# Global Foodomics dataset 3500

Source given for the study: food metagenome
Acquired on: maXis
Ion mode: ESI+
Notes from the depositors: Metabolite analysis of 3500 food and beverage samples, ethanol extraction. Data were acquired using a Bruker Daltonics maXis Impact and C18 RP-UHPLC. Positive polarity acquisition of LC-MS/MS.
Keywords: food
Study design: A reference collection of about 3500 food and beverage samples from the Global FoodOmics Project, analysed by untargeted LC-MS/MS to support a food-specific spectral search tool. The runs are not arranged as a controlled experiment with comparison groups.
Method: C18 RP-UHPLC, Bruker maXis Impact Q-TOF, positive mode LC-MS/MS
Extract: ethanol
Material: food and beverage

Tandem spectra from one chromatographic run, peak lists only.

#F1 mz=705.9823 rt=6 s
++ (5-25%) at m/z 685.9731, 646.0177, 622.0250.
+++ (25-60%) at m/z 705.9814, 645.0140.
++++ (60-100%) at m/z 644.0133.

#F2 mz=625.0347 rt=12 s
+ (0-5%) at m/z 558.0161, 477.9892, 475.9925.
++ (5-25%) at m/z 623.0322, 540.0060.
++++ (60-100%) at m/z 622.0291.

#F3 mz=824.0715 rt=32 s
+ (0-5%) at m/z 645.0136, 365.1091.
++ (5-25%) at m/z 204.0560, 201.0738.
+++ (25-60%) at m/z 644.0105, 205.0680.
++++ (60-100%) at m/z 203.0531.

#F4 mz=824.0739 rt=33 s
+ (0-5%) at m/z 645.0155, 365.1058, 206.0746, 204.0565.
++ (5-25%) at m/z 201.0732.
+++ (25-60%) at m/z 644.0090, 205.0679.
++++ (60-100%) at m/z 203.0524.

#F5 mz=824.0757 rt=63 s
+ (0-5%) at m/z 645.0132, 365.1081, 206.0738, 185.0427.
++ (5-25%) at m/z 204.0555.
+++ (25-60%) at m/z 644.0087, 205.0687.
++++ (60-100%) at m/z 203.0522.

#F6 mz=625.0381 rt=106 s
+ (0-5%) at m/z 558.0170, 477.9891.
++ (5-25%) at m/z 623.0314, 540.0057.
++++ (60-100%) at m/z 622.0286.

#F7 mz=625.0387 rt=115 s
+ (0-5%) at m/z 558.0178, 477.9897.
++ (5-25%) at m/z 623.0311, 540.0060.
++++ (60-100%) at m/z 622.0287.

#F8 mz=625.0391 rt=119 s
+ (0-5%) at m/z 558.0165, 477.9901.
++ (5-25%) at m/z 623.0317, 540.0065.
++++ (60-100%) at m/z 622.0288.

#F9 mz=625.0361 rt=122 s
+ (0-5%) at m/z 558.0156, 477.9893.
++ (5-25%) at m/z 623.0320, 540.0063.
++++ (60-100%) at m/z 622.0288.

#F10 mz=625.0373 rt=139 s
+ (0-5%) at m/z 558.0150, 477.9895.
++ (5-25%) at m/z 623.0312, 540.0060.
++++ (60-100%) at m/z 622.0283.

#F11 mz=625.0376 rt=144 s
+ (0-5%) at m/z 558.0168, 477.9886.
++ (5-25%) at m/z 623.0320, 540.0060.
++++ (60-100%) at m/z 622.0287.

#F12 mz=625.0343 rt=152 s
+ (0-5%) at m/z 558.0167, 477.9907.
++ (5-25%) at m/z 623.0316, 540.0063.
++++ (60-100%) at m/z 622.0291.

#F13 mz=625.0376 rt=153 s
+ (0-5%) at m/z 558.0176, 477.9896.
++ (5-25%) at m/z 623.0322, 540.0057.
++++ (60-100%) at m/z 622.0291.

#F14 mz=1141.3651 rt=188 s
+ (0-5%) at m/z 325.1139, 295.1073, 247.0826, 145.0481.
++ (5-25%) at m/z 205.0709.
++++ (60-100%) at m/z 1141.3618.

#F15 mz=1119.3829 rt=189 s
++ (5-25%) at m/z 457.1544, 367.1241, 349.1181, 337.1145, 326.1162, 319.1010, 309.1220, 296.1111, 289.0971, 259.0825, 206.0783, 187.0589, 145.0495, 133.0505, 127.0385, 115.0404, 97.0290, 85.0297.
+++ (25-60%) at m/z 163.0599.
++++ (60-100%) at m/z 325.1131, 295.1032, 205.0715.

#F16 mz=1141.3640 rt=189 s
+ (0-5%) at m/z 995.3137, 377.0815, 259.0821, 163.0629.
++ (5-25%) at m/z 455.1570, 399.0619, 361.1078, 325.1141, 295.1039, 247.0795.
++++ (60-100%) at m/z 1141.3668.

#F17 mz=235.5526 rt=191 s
++ (5-25%) at m/z 231.0182, 218.9957, 213.0046, 185.0126, 178.1338, 170.9989, 169.0178, 167.0025, 164.0419, 157.0175, 152.9848, 151.0060, 143.0002, 141.0178, 136.0438, 117.0349, 107.0520, 89.0387.
+++ (25-60%) at m/z 145.0294, 135.0439, 124.9904.
++++ (60-100%) at m/z 163.0394.

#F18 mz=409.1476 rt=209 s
+++ (25-60%) at m/z 211.0303.
++++ (60-100%) at m/z 177.0235.

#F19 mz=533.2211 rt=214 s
+ (0-5%) at m/z 340.1125.
++ (5-25%) at m/z 467.1881, 443.1268, 305.1350, 140.0665, 120.0814.
++++ (60-100%) at m/z 533.2177.

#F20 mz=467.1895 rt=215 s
+ (0-5%) at m/z 136.0751.
++ (5-25%) at m/z 467.1875, 307.1056, 306.1402.
++++ (60-100%) at m/z 305.1363.

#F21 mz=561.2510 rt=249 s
+ (0-5%) at m/z 558.2319, 365.0986, 347.0897, 305.0914, 201.0053, 175.0764.
++ (5-25%) at m/z 559.2352.
++++ (60-100%) at m/z 561.2518.

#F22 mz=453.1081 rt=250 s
+ (0-5%) at m/z 397.2187, 317.0791, 313.0760, 165.0535, 158.9986, 137.0243, 123.0451, 120.0814, 110.9749.
++ (5-25%) at m/z 425.1101, 407.1029, 299.0806, 281.0730, 245.0537, 237.0309, 219.0189, 201.0058, 192.0372, 143.0032, 98.9765.
+++ (25-60%) at m/z 191.0330.
++++ (60-100%) at m/z 451.1584.

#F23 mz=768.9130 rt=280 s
+ (0-5%) at m/z 582.7866, 173.1261.
++ (5-25%) at m/z 760.4094, 759.9090, 591.3090, 572.3187, 418.0680, 243.1311, 225.1242, 86.0973.
++++ (60-100%) at m/z 768.9102.

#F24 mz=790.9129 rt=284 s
+ (0-5%) at m/z 782.8947, 782.4060, 781.9173, 734.8931, 734.3974, 724.4025, 711.9205, 504.2532, 303.0850, 292.1345, 201.1278.
++ (5-25%) at m/z 733.3976, 314.1694, 296.1576, 281.1128, 227.1384, 120.0796, 86.0974.
++++ (60-100%) at m/z 790.9126.

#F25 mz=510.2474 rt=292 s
+ (0-5%) at m/z 352.2170, 320.2217, 279.1894, 250.1875, 232.1795, 221.1910, 213.1642, 203.1789, 193.1216, 179.1076, 147.1199, 138.0621.
++ (5-25%) at m/z 369.2259, 278.1831, 249.1850, 231.1743, 161.0966, 111.0438.
+++ (25-60%) at m/z 351.2169, 137.0596.
++++ (60-100%) at m/z 277.1792.

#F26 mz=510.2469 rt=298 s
+ (0-5%) at m/z 492.2348, 250.1875, 221.1919, 149.0964, 138.0632, 135.1178.
++ (5-25%) at m/z 431.1841, 352.2206, 320.2220, 278.1835, 249.1850, 231.1752, 203.1803, 111.0438.
+++ (25-60%) at m/z 351.2169, 137.0597.
++++ (60-100%) at m/z 277.1800.

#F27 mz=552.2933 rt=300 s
+ (0-5%) at m/z 185.0744, 125.0001, 86.0987.
++ (5-25%) at m/z 534.2834.
+++ (25-60%) at m/z 552.2934, 104.1075.
++++ (60-100%) at m/z 184.0735.

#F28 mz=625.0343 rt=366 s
+ (0-5%) at m/z 477.9900.
++ (5-25%) at m/z 623.0319, 540.0062.
++++ (60-100%) at m/z 622.0289.

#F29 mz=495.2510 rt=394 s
+ (0-5%) at m/z 438.2107, 357.2475, 335.1909, 145.9984.
++ (5-25%) at m/z 471.1797, 456.2200, 453.1750, 437.2063, 375.2500, 336.2609, 195.0023, 176.9939, 125.0000, 120.9664.
+++ (25-60%) at m/z 335.2597.
++++ (60-100%) at m/z 455.2167, 184.0733.

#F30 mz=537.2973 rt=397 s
+ (0-5%) at m/z 500.3121, 356.2788, 149.1344, 86.0960.
++ (5-25%) at m/z 482.2371, 335.2584, 146.9821, 104.1070.
++++ (60-100%) at m/z 481.2311.

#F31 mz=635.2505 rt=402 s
+ (0-5%) at m/z 538.3002.
++ (5-25%) at m/z 635.2501, 556.3033, 474.2020, 456.1886, 337.2743, 188.0911.
+++ (25-60%) at m/z 455.1856.
++++ (60-100%) at m/z 473.1982.

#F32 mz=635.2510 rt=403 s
+ (0-5%) at m/z 586.3150, 538.2930, 475.2091, 337.2050, 319.1907, 192.9581, 170.0817, 122.0589, 95.0855.
++ (5-25%) at m/z 635.2513, 556.3058, 456.1907, 220.0399, 210.9671, 188.0906, 152.0729.
+++ (25-60%) at m/z 474.1986, 455.1892, 337.2768.
++++ (60-100%) at m/z 473.1956.

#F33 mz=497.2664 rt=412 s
+ (0-5%) at m/z 471.1788, 377.2674, 335.2555, 145.9960, 101.0242, 95.0866.
++ (5-25%) at m/z 474.1981, 473.1985, 458.2384, 455.1868, 439.2233, 359.2562, 338.2794, 195.0028, 184.0723, 120.9666.
+++ (25-60%) at m/z 337.2734.
++++ (60-100%) at m/z 457.2328.

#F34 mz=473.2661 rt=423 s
+ (0-5%) at m/z 314.2760.
++ (5-25%) at m/z 434.2379, 415.2253, 353.2680, 195.0039, 120.9671.
+++ (25-60%) at m/z 313.2739.
++++ (60-100%) at m/z 433.2331.

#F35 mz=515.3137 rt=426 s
+ (0-5%) at m/z 415.2254, 125.0007, 86.0968.
++ (5-25%) at m/z 460.2492, 184.0739, 146.9821.
+++ (25-60%) at m/z 313.2759, 104.1073.
++++ (60-100%) at m/z 459.2493.

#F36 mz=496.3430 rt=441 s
++ (5-25%) at m/z 496.3402, 494.3263, 493.3111, 201.1634, 185.0769, 147.1174, 124.9972, 104.1065, 86.0999.
++++ (60-100%) at m/z 184.0743.

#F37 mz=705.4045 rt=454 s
+ (0-5%) at m/z 644.0089, 544.3635, 347.0895.
++ (5-25%) at m/z 543.3504, 184.0750.
++++ (60-100%) at m/z 705.4044.

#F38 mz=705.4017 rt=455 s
++ (5-25%) at m/z 543.3448, 184.0725.
++++ (60-100%) at m/z 705.4031.

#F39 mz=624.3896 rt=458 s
+ (0-5%) at m/z 558.0171, 477.9886.
++ (5-25%) at m/z 540.0062.
++++ (60-100%) at m/z 622.0287.

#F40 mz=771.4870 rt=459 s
++ (5-25%) at m/z 184.0735.
++++ (60-100%) at m/z 771.4854.

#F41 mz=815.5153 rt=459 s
++ (5-25%) at m/z 184.0738.
++++ (60-100%) at m/z 815.5130.

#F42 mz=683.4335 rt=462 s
+ (0-5%) at m/z 488.2718, 345.2406, 184.0761, 104.1064.
++++ (60-100%) at m/z 683.4329.

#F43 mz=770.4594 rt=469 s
+ (0-5%) at m/z 613.4440, 232.1802, 149.0953.
++ (5-25%) at m/z 752.4526, 630.4572, 375.2507, 351.2152, 335.2552, 279.1901, 278.1871, 249.1851, 231.1727, 195.0023, 184.0720, 137.0608.
+++ (25-60%) at m/z 629.4385, 612.4365.
++++ (60-100%) at m/z 611.4294, 277.1798.

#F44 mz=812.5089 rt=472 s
+ (0-5%) at m/z 749.5104, 625.5248, 125.0000.
++ (5-25%) at m/z 810.5775, 809.5863, 808.5804, 750.5074, 626.5186, 604.5378, 185.0748, 146.9818.
++++ (60-100%) at m/z 184.0736.

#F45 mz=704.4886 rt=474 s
+ (0-5%) at m/z 124.9983.
++ (5-25%) at m/z 704.4899, 185.0766.
++++ (60-100%) at m/z 184.0732.

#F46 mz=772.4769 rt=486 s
+ (0-5%) at m/z 755.4651, 633.4621, 338.2766, 250.1888, 203.1800.
++ (5-25%) at m/z 772.4746, 754.4651, 632.4595, 615.4550, 351.2168, 337.2743, 320.2237, 306.2804, 295.1891, 278.1838, 249.1851, 231.1740, 137.0598.
+++ (25-60%) at m/z 631.4559, 614.4513.
++++ (60-100%) at m/z 613.4462, 277.1803.

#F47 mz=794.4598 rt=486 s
+ (0-5%) at m/z 489.1909, 471.1845, 440.2195, 373.1997, 335.1860, 317.1672, 286.9958, 185.0744.
++ (5-25%) at m/z 753.4196, 752.4247, 671.4462, 655.4375, 184.0751, 164.0081.
+++ (25-60%) at m/z 751.4144, 654.4406.
++++ (60-100%) at m/z 794.4584, 653.4371.

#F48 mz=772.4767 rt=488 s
+ (0-5%) at m/z 755.4698, 352.2202, 338.2796, 307.2835, 138.0643.
++ (5-25%) at m/z 772.4758, 754.4623, 632.4561, 631.4560, 615.4544, 351.2151, 337.2783, 320.2173, 306.2779, 278.1823, 249.1834, 231.1752, 203.1792, 137.0592.
+++ (25-60%) at m/z 614.4510.
++++ (60-100%) at m/z 613.4455, 277.1810.

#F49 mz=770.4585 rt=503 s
+ (0-5%) at m/z 471.1794, 373.1990, 351.2201, 317.1724, 277.1814, 184.0738, 164.0085.
++ (5-25%) at m/z 728.4194, 648.4567, 647.4472, 631.4517, 611.4326, 508.4142, 507.4055, 335.1873.
+++ (25-60%) at m/z 727.4171, 630.4428.
++++ (60-100%) at m/z 770.4577, 629.4392.

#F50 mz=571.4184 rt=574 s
+ (0-5%) at m/z 569.2575.
++ (5-25%) at m/z 569.5696, 568.5655, 312.3261, 311.2964, 302.3057, 284.2965, 283.2640, 184.8865.
++++ (60-100%) at m/z 571.4154.

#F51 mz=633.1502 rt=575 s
+ (0-5%) at m/z 373.1015, 372.1060, 371.1057, 361.0242, 359.0641, 358.0675, 356.0712, 342.0170, 301.0587, 300.0623, 299.0651, 286.0122, 285.0113, 281.0504, 227.0374, 225.0562, 224.0616, 223.0625, 149.0438.
++ (5-25%) at m/z 357.0695, 355.0675.
++++ (60-100%) at m/z 633.1496.

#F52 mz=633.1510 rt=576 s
+ (0-5%) at m/z 373.1082, 371.1033, 359.0505, 358.0645, 356.0702, 343.0205, 300.0597, 287.0116, 286.0113, 285.0091, 281.0459, 268.9976, 225.0621, 224.0636, 179.0692.
++ (5-25%) at m/z 357.0682, 355.0677, 223.0645.
++++ (60-100%) at m/z 633.1500.

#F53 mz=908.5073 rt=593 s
++ (5-25%) at m/z 782.5630, 603.5337, 283.0199.
+++ (25-60%) at m/z 908.5057, 306.9842.
++++ (60-100%) at m/z 305.9812.

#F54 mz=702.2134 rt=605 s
++ (5-25%) at m/z 603.5365, 430.0906, 373.0872, 372.1026, 361.0271, 360.0293, 357.0695, 341.0190, 301.0630, 300.0656, 281.0517, 267.0009, 225.0483, 149.0444.
+++ (25-60%) at m/z 429.0892, 371.1022, 359.0284, 356.0729, 299.0627, 285.0111.
++++ (60-100%) at m/z 355.0704, 223.0638.

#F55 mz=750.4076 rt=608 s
+ (0-5%) at m/z 606.5531, 605.5449.
++ (5-25%) at m/z 712.3818, 575.4974.
+++ (25-60%) at m/z 711.3796, 710.3857.
++++ (60-100%) at m/z 709.3825.

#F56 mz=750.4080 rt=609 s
+ (0-5%) at m/z 713.3881, 184.0729.
++ (5-25%) at m/z 712.3822.
+++ (25-60%) at m/z 711.3804, 710.3832.
++++ (60-100%) at m/z 709.3796.

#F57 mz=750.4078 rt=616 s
++ (5-25%) at m/z 712.3837.
+++ (25-60%) at m/z 711.3801, 710.3854.
++++ (60-100%) at m/z 709.3801.

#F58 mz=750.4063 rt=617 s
++ (5-25%) at m/z 712.3819.
+++ (25-60%) at m/z 711.3792, 710.3820.
++++ (60-100%) at m/z 709.3796.

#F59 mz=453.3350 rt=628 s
+ (0-5%) at m/z 436.4167, 189.0438, 166.1236, 158.9613, 138.1257.
++ (5-25%) at m/z 453.3356, 270.3154, 188.0399.
++++ (60-100%) at m/z 187.0361.

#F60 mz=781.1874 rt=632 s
+ (0-5%) at m/z 431.0880, 430.0881, 429.0846, 373.0957, 372.1034, 361.0316, 360.0289, 359.0298, 358.0682, 342.0168, 301.0597, 300.0627, 299.0647, 281.0513, 267.0013, 225.0508.
++ (5-25%) at m/z 357.0689, 356.0728, 355.0705, 223.0639.
+++ (25-60%) at m/z 184.0727.
++++ (60-100%) at m/z 781.1875.

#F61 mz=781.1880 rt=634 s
+ (0-5%) at m/z 372.1049, 341.0213, 300.0653, 299.0648, 286.0125, 285.0094, 283.0498, 281.0505, 225.0605, 224.0644, 223.0632, 149.0444.
++ (5-25%) at m/z 373.0979, 371.1063, 361.0235, 359.0266, 357.0692, 356.0713, 355.0697, 301.0602.
++++ (60-100%) at m/z 781.1863, 184.0738.

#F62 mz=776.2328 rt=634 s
++ (5-25%) at m/z 445.1201, 430.0891, 429.0892, 372.1029, 359.0346, 357.0690, 356.0714, 343.0195, 341.0192, 300.0602, 297.0840, 285.0123, 281.0522, 267.0009, 224.0641, 223.0638, 207.0330, 167.0577.
+++ (25-60%) at m/z 371.1004, 299.0621, 184.0739.
++++ (60-100%) at m/z 355.0696.

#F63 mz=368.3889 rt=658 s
++ (5-25%) at m/z 266.9966, 179.0690.
++++ (60-100%) at m/z 368.3895.
